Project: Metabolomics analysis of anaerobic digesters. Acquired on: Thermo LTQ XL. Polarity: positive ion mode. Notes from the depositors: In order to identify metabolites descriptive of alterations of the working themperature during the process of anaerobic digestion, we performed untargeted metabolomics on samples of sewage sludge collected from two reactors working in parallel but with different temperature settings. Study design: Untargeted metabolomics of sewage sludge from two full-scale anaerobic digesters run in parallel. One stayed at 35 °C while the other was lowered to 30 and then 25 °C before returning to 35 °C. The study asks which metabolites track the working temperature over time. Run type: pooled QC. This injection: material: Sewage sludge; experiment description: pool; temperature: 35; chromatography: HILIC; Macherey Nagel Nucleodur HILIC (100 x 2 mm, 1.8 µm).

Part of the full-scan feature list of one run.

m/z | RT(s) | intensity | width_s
74.096 | 215 | 3.3e4 | 25
111.066 | 215 | 2.7e4 | 61
269.107 | 215 | 2.1e4 | 20
60.044 | 216 | 3.3e5 | 15
88.075 | 216 | 2.5e5 | 6
99.055 | 218 | 1.1e4 | 33
64.015 | 219 | 1.9e5 | 7
291.272 | 219 | 1.2e4 | 50
137.050 | 219 | 1.2e4 | 13
554.193 | 219 | 8.3e3 | 44
137.043 | 221 | 2.0e4 | 7
203.139 | 221 | 1.3e4 | 25
164.037 | 221 | 1.0e4 | 27
307.044 | 222 | 5.5e4 | 65
358.368 | 222 | 9.1e3 | 30
88.075 | 223 | 2.5e5 | 10
118.086 | 223 | 2.0e4 | 29
268.097 | 224 | 1.1e4 | 7
350.326 | 224 | 8.2e3 | 32
59.060 | 225 | 2.7e5 | 11
259.107 | 225 | 1.2e4 | 23
165.113 | 225 | 1.0e4 | 26
64.015 | 226 | 1.9e5 | 14
274.281 | 226 | 1.4e4 | 18
81.044 | 226 | 9.3e3 | 31
187.144 | 227 | 1.2e4 | 29
60.044 | 229 | 3.4e5 | 6
69.044 | 229 | 1.1e5 | 19
126.066 | 229 | 9.2e4 | 23
101.071 | 229 | 6.0e4 | 42
124.087 | 229 | 9.8e3 | 28
171.149 | 230 | 5.2e4 | 94
372.036 | 231 | 2.3e4 | 67
286.106 | 231 | 8.2e3 | 27
242.113 | 232 | 7.3e4 | 41
88.075 | 233 | 2.6e5 | 8
74.096 | 233 | 3.9e4 | 17
60.044 | 234 | 3.5e5 | 7
328.321 | 234 | 1.3e4 | 90
251.070 | 234 | 9.5e3 | 13
59.060 | 235 | 2.9e5 | 8
374.034 | 235 | 9.7e3 | 60
298.114 | 235 | 8.4e3 | 13
244.190 | 236 | 7.4e4 | 7
60.044 | 237 | 3.7e5 | 3
226.180 | 237 | 1.8e4 | 12
286.107 | 238 | 1.1e4 | 30
137.043 | 239 | 1.5e4 | 12
276.280 | 239 | 1.4e4 | 24
274.267 | 239 | 1.2e4 | 24
330.336 | 239 | 1.7e4 | 53
152.959 | 239 | 9.3e3 | 17
60.044 | 243 | 3.4e5 | 5
302.305 | 243 | 2.2e4 | 96
389.257 | 243 | 1.1e4 | 49
288.117 | 244 | 9.2e3 | 22
60.044 | 246 | 3.5e5 | 5
137.043 | 247 | 1.8e4 | 10
59.060 | 248 | 2.8e5 | 17
69.044 | 248 | 1.1e5 | 9
274.279 | 248 | 2.0e4 | 33
274.267 | 248 | 1.9e4 | 14
182.948 | 248 | 1.8e4 | 7
111.066 | 249 | 1.4e4 | 17
112.895 | 249 | 1.1e4 | 41
60.044 | 250 | 3.5e5 | 6
144.982 | 250 | 2.6e5 | 6
230.175 | 250 | 1.2e4 | 6
388.254 | 251 | 6.1e4 | 46
242.284 | 251 | 9.6e3 | 25
159.043 | 251 | 9.9e4 | 52
333.263 | 251 | 8.4e3 | 12
88.075 | 253 | 2.8e5 | 6
320.982 | 253 | 8.4e3 | 24
459.350 | 255 | 9.6e3 | 26
284.099 | 256 | 1.2e4 | 64
266.088 | 257 | 1.3e4 | 19
300.966 | 257 | 8.2e3 | 14
64.015 | 258 | 2.2e5 | 15
159.043 | 258 | 1.1e5 | 9
300.053 | 258 | 1.3e4 | 51
391.284 | 258 | 1.0e4 | 59
60.044 | 259 | 3.6e5 | 9
59.060 | 259 | 2.9e5 | 7
88.075 | 259 | 2.9e5 | 5
164.110 | 259 | 2.3e5 | 44
242.080 | 259 | 3.1e4 | 100
263.010 | 259 | 1.3e4 | 18
283.026 | 259 | 1.2e4 | 23
286.122 | 259 | 1.1e4 | 11
409.183 | 259 | 1.0e4 | 22
81.044 | 259 | 9.6e3 | 9
216.159 | 259 | 9.4e3 | 12
144.982 | 260 | 3.3e5 | 9
380.191 | 260 | 1.0e4 | 15
141.032 | 260 | 9.7e3 | 52
88.075 | 263 | 2.9e5 | 22
165.113 | 263 | 1.2e4 | 8
60.044 | 264 | 4.0e5 | 12
129.065 | 264 | 1.1e4 | 37
